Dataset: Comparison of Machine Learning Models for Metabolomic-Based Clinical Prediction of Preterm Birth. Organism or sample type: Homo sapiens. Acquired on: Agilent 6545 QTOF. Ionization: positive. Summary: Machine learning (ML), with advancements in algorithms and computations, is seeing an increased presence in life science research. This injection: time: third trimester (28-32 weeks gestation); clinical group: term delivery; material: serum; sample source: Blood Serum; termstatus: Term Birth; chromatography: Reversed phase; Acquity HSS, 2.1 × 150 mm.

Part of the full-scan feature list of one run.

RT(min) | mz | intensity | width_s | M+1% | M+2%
10.23 | 560.879 | 1.1e3 | 13 | 71 | -
10.23 | 446.284 | 4.7e3 | 12 | - | -
10.23 | 544.336 | 2.4e3 | 5 | 28 | -
10.24 | 359.197 | 2.0e3 | 4 | 21 | -
10.24 | 280.654 | 1.9e3 | 5 | 36 | -
10.24 | 319.224 | 1.4e3 | 10 | 21 | -
10.24 | 303.230 | 3.9e3 | 7 | 18 | -
10.25 | 563.357 | 2.4e3 | 12 | 60 | -
10.29 | 424.271 | 4.0e3 | 11 | 15 | -
10.29 | 538.866 | 1.3e3 | 12 | - | -
10.29 | 319.187 | 7.4e2 | 4 | - | -
10.29 | 825.552 | 1.4e3 | 12 | 42 | -
10.30 | 387.213 | 4.2e3 | 6 | 18 | -
10.30 | 243.135 | 1.0e3 | 5 | - | -
10.30 | 359.217 | 8.2e2 | 7 | - | -
10.30 | 424.772 | 1.9e3 | 10 | 31 | -
10.30 | 382.257 | 1.0e3 | 4 | - | -
10.30 | 431.314 | 7.4e2 | 3 | - | -
10.31 | 204.138 | 3.1e3 | 3 | 14 | -
10.31 | 338.267 | 1.8e3 | 8 | 23 | -
10.31 | 401.265 | 9.4e2 | 8 | - | -
10.31 | 325.140 | 7.3e2 | 4 | - | -
10.31 | 203.599 | 1.8e3 | 4 | 35 | -
10.31 | 293.207 | 1.6e3 | 7 | 18 | -
10.31 | 281.210 | 1.3e3 | 4 | - | -
10.31 | 371.179 | 1.1e3 | 3 | - | -
10.32 | 541.343 | 3.2e3 | 13 | 50 | -
10.32 | 372.273 | 2.2e3 | 3 | 19 | -
10.32 | 253.142 | 7.1e2 | 4 | - | -
10.33 | 329.208 | 2.8e3 | 6 | 20 | -
10.33 | 259.631 | 1.4e3 | 4 | 27 | -
10.34 | 427.244 | 7.0e2 | 6 | - | -
10.34 | 502.289 | 1.6e3 | 4 | 28 | -
10.34 | 421.793 | 1.2e3 | 12 | - | -
10.35 | 371.218 | 4.1e3 | 6 | - | -
10.35 | 591.406 | 3.3e3 | 9 | 27 | -
10.35 | 658.416 | 7.2e2 | 14 | 63 | -
10.35 | 405.223 | 9.8e2 | 5 | - | -
10.35 | 621.416 | 9.7e2 | 4 | 29 | -
10.36 | 438.296 | 1.5e3 | 4 | 23 | -
